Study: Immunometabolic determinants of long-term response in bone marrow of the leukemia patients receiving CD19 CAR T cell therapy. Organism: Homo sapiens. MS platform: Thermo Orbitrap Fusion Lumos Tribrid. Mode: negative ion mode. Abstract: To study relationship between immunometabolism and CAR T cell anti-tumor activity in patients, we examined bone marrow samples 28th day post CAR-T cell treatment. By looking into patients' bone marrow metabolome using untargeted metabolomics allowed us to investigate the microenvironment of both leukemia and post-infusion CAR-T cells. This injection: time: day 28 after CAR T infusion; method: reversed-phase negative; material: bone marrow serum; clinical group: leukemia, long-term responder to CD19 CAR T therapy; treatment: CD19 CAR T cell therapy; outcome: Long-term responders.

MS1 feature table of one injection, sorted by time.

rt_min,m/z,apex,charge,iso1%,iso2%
0.90,734.8289,2.2e5,-,-,-
0.90,462.8783,2.0e5,-,-,-
0.91,838.8532,1.2e6,1,28,18
0.91,786.8427,9.9e5,-,-,-
0.91,1019.8202,7.2e5,-,-,-
0.91,687.8700,6.8e5,-,-,-
0.91,906.8407,6.7e5,1,41,-
0.91,797.8384,4.1e5,-,-,-
0.91,790.3523,3.7e5,-,-,-
0.91,786.3440,3.3e5,-,-,-
0.91,990.8041,3.3e5,1,77,-
0.91,1129.7881,3.3e5,-,-,-
0.91,854.3311,3.2e5,-,-,-
0.91,954.7597,3.0e5,-,-,-
0.91,886.7728,3.0e5,-,-,-
0.91,737.8361,2.9e5,-,-,-
0.91,512.8772,2.9e5,-,-,-
0.91,956.3117,2.7e5,-,-,-
0.91,750.7981,2.5e5,-,-,-
0.91,788.8412,2.4e5,-,-,-
0.92,815.8573,1.1e6,1,34,-
0.92,883.8446,1.1e6,-,-,-
0.92,747.8696,1.1e6,2,52,-
0.92,713.8762,1.1e6,-,-,-
0.92,917.8383,1.0e6,-,-,-
0.92,755.8575,9.5e5,1,25,-
0.92,823.8445,8.9e5,-,-,-
0.92,891.8318,7.6e5,-,-,-
0.92,721.8639,7.3e5,-,-,-
0.92,951.8319,6.4e5,2,61,-
0.92,985.8256,6.2e5,-,-,-
0.92,850.3523,5.4e5,2,67,-
0.92,816.3585,5.3e5,2,73,-
0.92,974.8285,4.8e5,-,-,-
0.92,1053.8115,4.1e5,-,-,-
0.92,1061.8008,4.1e5,-,-,-
0.92,993.8133,3.9e5,-,-,-
0.92,810.9578,3.7e5,-,-,-
0.92,824.3459,3.5e5,-,-,-
0.92,752.3494,3.5e5,-,-,-
0.92,892.3332,3.4e5,-,-,-
0.92,771.8291,3.4e5,-,-,-
0.92,831.8329,3.4e5,1,65,-
0.92,858.3400,3.2e5,-,-,-
0.92,986.3265,3.2e5,-,-,-
0.92,805.8239,3.1e5,-,-,-
0.92,784.8302,3.1e5,-,-,-
0.92,926.3257,2.8e5,2,134,-
0.92,417.0485,2.8e5,-,-,-
0.92,922.3179,2.5e5,2,174,-
0.92,915.7967,2.4e5,-,-,-
0.93,857.8381,9.4e5,-,-,-
0.93,679.8822,6.7e5,-,-,-
0.93,925.8255,6.1e5,1,62,-
0.93,884.3458,5.3e5,-,-,-
0.93,782.3652,5.0e5,2,75,-
0.93,959.8193,4.8e5,-,-,-
0.93,918.3398,4.5e5,-,-,-
0.93,714.3777,4.3e5,-,-,-
0.93,1027.8072,3.8e5,-,-,-
0.93,763.8442,3.5e5,-,-,-
0.93,645.8888,3.3e5,-,-,-
0.93,653.8767,2.5e5,-,-,-
0.93,1163.7819,2.4e5,-,-,-
0.93,1095.7940,2.3e5,-,-,-
0.94,781.8636,1.1e6,1,34,-
0.94,789.8508,9.6e5,1,65,-
0.94,865.8255,5.1e5,-,-,-
0.94,1149.7728,3.8e5,-,-,-
0.94,485.0356,3.8e5,-,-,-
0.94,899.8190,3.7e5,-,-,-
0.94,450.9078,3.6e5,-,-,-
0.94,967.8055,3.3e5,-,-,-
0.94,1121.7977,3.2e5,-,-,-
0.94,729.8509,2.8e5,-,-,-
0.94,1189.7879,2.7e5,-,-,-
0.94,448.8922,2.6e5,-,-,-
0.94,839.8165,2.4e5,-,-,-
0.95,314.9327,9.2e5,-,-,-
0.95,178.2938,6.6e5,-,-,-
0.95,946.8100,6.4e5,-,-,-
0.95,246.9449,5.6e5,-,-,-
0.95,774.9233,5.5e5,-,-,-
0.95,722.8593,4.9e5,-,-,-
0.95,813.8546,4.2e5,-,-,-
0.95,1155.7956,4.0e5,-,-,-
0.95,878.9451,3.5e5,-,-,-
0.95,697.9623,3.3e5,-,-,-
0.95,937.8822,2.4e5,-,-,-
0.95,584.8680,2.2e5,-,-,-
0.95,382.9198,2.1e5,-,-,-
0.96,862.8526,1.2e6,-,-,-
0.96,1087.8071,6.4e5,-,-,-
0.96,910.8978,4.6e5,-,-,-
0.96,742.9702,4.3e5,-,-,-
0.96,654.8708,3.8e5,-,-,-
0.96,826.8165,3.7e5,-,-,-
0.96,888.3246,2.9e5,-,-,-
0.96,1110.8034,2.8e5,-,-,-
0.96,782.9111,2.6e5,-,-,-
